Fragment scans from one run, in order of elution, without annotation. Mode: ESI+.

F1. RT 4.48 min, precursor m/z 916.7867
mass/charge norm. int.
673.379     100
900.503     79
772.447     57
631.769     57
761.811     45
818.353     41
697.290     37
901.502     36
762.312     36
632.271     34
260.193     33
674.382     32
574.752     31
539.232     29
874.890     28
530.226     26
487.318     26
818.854     24
261.087     24
773.449     24
861.381     23
753.299     23
875.394     23
147.111     22
228.130     22
697.794     20
575.251     19
129.102     18

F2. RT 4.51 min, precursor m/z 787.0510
mass/charge norm. int.
245.125     100
120.080     92
166.084     79
217.130     67
265.152     65
509.271     48
136.074     39
129.099     36
344.194     32
72.081      19
510.270     18
70.067      18
86.097      17
219.148     17
233.162     15
167.087     14
121.082     14
244.125     13
246.125     13
247.140     12
235.102     12
345.193     12
474.176     12
263.095     11
84.081      11
266.155     10
589.261     10

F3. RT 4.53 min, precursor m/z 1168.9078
mass/charge norm. int.
673.379     100
900.503     95
1168.910    83
999.572     78
228.131     73
772.448     54
542.249     45
1112.654    44
1000.573    39
901.506     37
674.382     35
655.333     30
487.319     30
357.172     27
1139.999    24
1113.656    23
1139.495    23
773.449     21
1009.955    21
260.193     20
616.358     19
1009.454    19
471.213     18
1075.474    16
1074.974    16
952.437     15
315.126     15
952.936     15

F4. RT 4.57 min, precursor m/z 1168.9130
mass/charge norm. int.
673.377     100
900.504     65
999.571     64
228.131     55
772.448     48
1168.911    43
1000.575    41
542.249     40
674.384     35
901.508     31
1112.647    30
357.171     29
1113.656    25
487.313     23
773.444     22
260.193     22
655.329     20
1140.500    19
1075.481    19
471.213     19
1139.491    18
1139.998    18
315.126     17
756.381     16
443.179     16
543.250     16
1074.972    15
375.126     15

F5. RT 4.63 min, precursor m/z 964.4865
mass/charge norm. int.
163.058     100
145.048     94
325.109     76
281.244     41
263.235     24
85.028      14
289.086     11
326.109     11
282.246     9
164.064     9
127.038     8
146.049     7
245.222     7
299.253     6
264.239     5
211.165     4
462.315     4

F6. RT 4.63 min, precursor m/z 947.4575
mass/charge norm. int.
145.047     100
163.059     85
325.110     64
281.242     42
263.233     27
282.250     19
85.028      15
245.221     14
326.113     10
444.301     10
127.039     8
146.051     8
289.086     8
129.100     7
166.083     7
264.235     6
164.062     5
193.156     5
153.127     5
165.124     5
211.163     4
225.179     4
462.314     4
120.081     4
358.174     4
287.141     4
121.027     4

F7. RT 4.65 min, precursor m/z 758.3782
mass/charge norm. int.
229.116     100
120.080     88
326.167     61
276.132     52
258.106     50
457.199     45
375.184     39
247.126     36
214.114     34
425.232     34
522.249     32
357.171     32
244.089     28
405.173     27
358.132     26
183.110     25
343.159     24
165.102     20
233.162     20
538.318     19
241.080     17
389.214     17
505.222     17
328.179     17
230.114     17
101.069     15
86.096      15
667.333     15

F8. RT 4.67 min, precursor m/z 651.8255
mass/charge norm. int.
326.166     100
120.080     86
229.115     74
425.233     36
244.089     34
183.111     29
183.146     26
327.169     26
538.318     25
276.131     23
569.254     20
101.071     19
258.104     15
118.086     14
328.179     14
357.171     13
397.237     13
226.075     12
375.184     12
340.146     12
145.047     12
102.054     11
241.079     11
341.144     10
551.234     10
405.172     10
534.209     9
199.068     9

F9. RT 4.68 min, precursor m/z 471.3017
mass/charge norm. int.
102.091     100
471.302     98
123.116     43
140.067     13
128.106     10
184.169     9
103.093     8
84.080      7
424.303     7
302.190     6
124.119     5
81.069      4

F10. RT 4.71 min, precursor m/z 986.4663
mass/charge norm. int.
325.109     100
145.048     77
163.058     76
326.113     18
127.037     17
289.088     10
305.244     9
146.052     7
164.063     6
85.029      5
149.133     5

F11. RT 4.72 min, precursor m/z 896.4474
mass/charge norm. int.
375.182     100
276.131     96
326.167     85
120.079     79
678.299     69
357.170     68
405.172     67
229.116     66
522.249     56
635.330     52
258.104     48
529.250     36
487.227     33
648.291     33
578.785     33
502.232     33
551.766     33
389.215     33
86.097      33
118.085     31
502.733     31
321.174     31
608.311     30
358.158     30
552.267     27
511.239     27
564.257     27
518.253     26

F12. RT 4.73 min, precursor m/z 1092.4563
mass/charge norm. int.
116.069     100
1092.456    50
229.150     34
187.142     23
86.097      20
136.075     20
120.080     17
1063.442    9
1063.692    8
237.122     8
143.116     7
117.073     6
215.136     5
1063.945    5
171.111     5
1063.196    5
1059.195    5
1087.952    5
70.066      5
177.099     4
216.096     4
131.077     4
1087.707    4
230.152     4
159.074     4

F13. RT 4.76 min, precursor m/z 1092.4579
mass/charge norm. int.
116.070     100
229.152     39
1092.456    36
136.074     26
86.097      21
187.141     21
120.080     20
143.116     11
1063.441    7
1063.189    6
215.137     6
237.122     6
70.067      5
1063.931    5
1087.950    5
272.158     5
1063.693    5
1059.445    5
131.080     5
117.073     5
171.111     4
1088.200    4

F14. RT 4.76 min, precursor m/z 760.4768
mass/charge norm. int.
383.325     100
401.336     45
384.328     32
402.339     15
255.207     15
145.049     13
545.373     9
163.058     8
127.037     6
365.316     6
273.216     6
159.114     5
213.163     5
133.100     4
256.209     4
151.109     4

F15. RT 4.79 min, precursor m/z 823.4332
mass/charge norm. int.
229.115     100
120.079     85
276.130     76
375.183     60
570.281     60
357.172     56
185.163     50
258.105     45
326.167     40
247.126     37
358.134     36
405.171     36
244.090     34
213.156     33
522.249     33
425.235     30
327.197     28
456.240     24
183.110     23
230.115     22
389.214     22
118.085     22
165.100     22
538.315     20
241.080     20
505.222     20
635.334     20
86.096      18

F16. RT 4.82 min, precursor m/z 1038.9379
mass/charge norm. int.
177.100     100
116.070     71
120.079     62
205.095     42
229.152     36
237.120     26
306.137     25
136.074     21
187.142     15
1038.936    13
288.129     12
178.102     11
265.115     10
234.140     10
86.098      8
129.100     8
1010.425    6
245.158     6
221.128     5
249.123     5
272.153     5
451.188     5
1010.182    5
1034.440    5
238.123     5
201.117     5
169.133     5
204.083     5

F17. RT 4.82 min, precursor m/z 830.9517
mass/charge norm. int.
177.100     100
120.079     86
116.069     58
136.074     37
237.119     36
205.095     19
229.152     18
187.141     15
178.104     11
265.117     10
86.096      10
129.102     9
234.141     9
238.122     8
176.106     8
121.082     7
288.130     6
306.139     6
362.233     5
70.066      5
221.125     4
272.154     4
206.103     4
215.134     4

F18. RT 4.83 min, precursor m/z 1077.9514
mass/charge norm. int.
116.069     100
1077.951    94
229.151     43
86.096      29
136.074     26
187.142     22
120.080     21
1049.185    11
237.119     10
1049.436    10
143.116     10
1049.685    10
1048.936    10
1049.934    7
1073.696    7
117.073     7
215.135     6
70.066      6
1073.946    6
230.155     5
1073.447    5
1044.929    5
1045.180    5
1074.203    4

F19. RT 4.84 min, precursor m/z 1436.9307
mass/charge norm. int.
1436.932    100
229.151     51
116.070     47
1398.913    26
1398.583    21
1398.245    18
86.096      17
1399.243    17
187.141     11
1399.579    11
136.075     11
1360.552    10
1397.910    8
1431.255    8
1431.596    8
1360.883    7
230.155     7
1361.231    7
143.116     6
215.138     6
1399.918    6
1430.916    6
1430.601    6
1361.558    6
1392.569    5
1392.909    5
120.079     5
237.121     5

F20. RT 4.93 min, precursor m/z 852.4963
mass/charge norm. int.
852.501     100
850.485     5
120.082     2

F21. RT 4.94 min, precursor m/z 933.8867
mass/charge norm. int.
237.120     100
116.069     60
136.073     28
229.151     20
86.096      16
265.113     16
238.125     12
187.141     10
120.078     9
147.110     8
192.097     8
201.119     7
305.185     6
799.266     6
143.114     5
215.140     5
260.188     5
272.158     5
70.065      5
74.061      4
266.120     4
933.890     4
314.206     4

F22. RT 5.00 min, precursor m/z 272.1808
mass/charge norm. int.
195.136     100
109.101     29
139.074     28
149.130     27
151.146     27
167.141     22
137.094     18
135.078     12
196.138     11
191.141     10
125.096     10
255.156     7
123.114     7
177.124     6
153.090     6
95.085      5
111.081     5
193.154     4

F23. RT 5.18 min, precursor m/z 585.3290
mass/charge norm. int.
371.213     100
585.332     44
123.115     40
202.106     40
324.214     34
372.218     24
558.011     11
331.183     10
325.218     9
216.118     7
81.072      6
397.226     6
425.152     5
136.073     5

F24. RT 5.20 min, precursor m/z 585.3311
mass/charge norm. int.
216.120     100
585.329     34
371.212     29
123.115     14
217.123     14
159.064     13
324.214     12
202.105     12
372.213     5
558.012     5
115.038     5
242.135     4
176.089     4

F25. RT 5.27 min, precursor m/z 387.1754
mass/charge norm. int.
105.069     100
121.065     18
106.073     11
119.048     7
93.068      5

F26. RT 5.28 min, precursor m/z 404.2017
mass/charge norm. int.
105.069     100
121.063     77
93.070      15
129.052     14
119.048     12
147.063     12
111.044     10
106.073     9
122.067     7
267.117     6
103.053     5
85.029      4

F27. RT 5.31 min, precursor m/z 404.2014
mass/charge norm. int.
105.069     100
121.063     90
93.069      16
119.048     15
129.053     14
122.067     9
111.043     8
106.073     8
147.063     8
85.028      4

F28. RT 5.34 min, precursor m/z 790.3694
mass/charge norm. int.
409.157     100
105.070     14
387.175     12
410.161     10
267.120     6
121.063     6

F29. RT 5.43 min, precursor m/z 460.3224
mass/charge norm. int.
280.261     100
262.249     23
281.262     23
250.250     12
292.260     7
85.028      6
282.264     5
127.036     4

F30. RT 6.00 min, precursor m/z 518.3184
mass/charge norm. int.
184.071     100
518.319     23
104.106     18
124.998     7
185.074     6
86.097      4

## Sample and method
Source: Solanum tuberosum
MS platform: maXis
Preparation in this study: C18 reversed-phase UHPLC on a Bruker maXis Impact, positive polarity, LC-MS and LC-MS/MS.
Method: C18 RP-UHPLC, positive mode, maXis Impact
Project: Food potato 2018
